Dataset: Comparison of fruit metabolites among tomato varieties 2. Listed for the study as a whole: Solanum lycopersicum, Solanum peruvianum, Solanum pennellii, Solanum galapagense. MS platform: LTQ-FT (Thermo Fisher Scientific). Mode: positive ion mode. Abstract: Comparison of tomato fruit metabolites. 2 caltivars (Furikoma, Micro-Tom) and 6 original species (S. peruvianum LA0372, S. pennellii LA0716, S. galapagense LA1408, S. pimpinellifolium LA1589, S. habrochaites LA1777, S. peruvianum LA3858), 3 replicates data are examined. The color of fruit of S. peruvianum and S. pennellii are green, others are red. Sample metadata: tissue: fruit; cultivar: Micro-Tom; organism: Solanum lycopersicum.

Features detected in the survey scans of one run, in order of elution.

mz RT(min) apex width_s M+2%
382.029 14.64 1.2e4 26 -
171.076 14.64 5.5e3 20 -
541.281 14.66 1.7e4 13 -
294.264 14.69 2.2e4 208 -
221.092 14.69 1.0e4 9 -
834.407 14.69 7.4e3 13 -
249.206 14.72 2.9e4 21 -
195.088 14.72 1.3e4 36 -
445.104 14.75 6.7e4 10 -
302.106 14.75 3.3e4 7 -
173.128 14.75 6.8e3 17 -
469.353 14.78 2.0e4 15 -
235.178 14.78 1.9e4 36 -
377.036 14.78 6.6e3 18 -
251.139 14.81 4.8e4 7 -
165.167 14.81 1.7e4 10 -
1146.752 14.81 7.0e3 21 -
469.339 14.81 4.1e3 8 -
266.233 14.83 2.8e4 34 -
423.150 14.83 1.4e4 10 -
541.281 14.83 1.3e4 26 -
607.264 14.83 7.7e3 17 -
379.038 14.86 5.1e4 43 -
381.035 14.86 1.9e4 12 -
142.097 14.89 2.9e4 10 -
363.092 14.89 2.4e4 10 -
299.116 14.89 2.0e4 9 -
343.106 14.89 1.5e4 7 -
1102.666 14.89 5.8e3 12 -
302.196 14.92 2.5e4 9 -
1123.678 14.92 1.1e4 15 -
1118.680 14.92 4.8e3 25 -
291.107 14.95 5.7e4 9 -
199.029 14.95 9.8e3 69 -
250.209 14.95 5.2e3 10 -
811.383 14.98 7.3e3 25 -
819.414 14.98 6.9e3 32 -
236.114 14.98 4.5e3 14 -
811.918 15.01 3.2e4 284 -
378.038 15.01 2.7e4 141 -
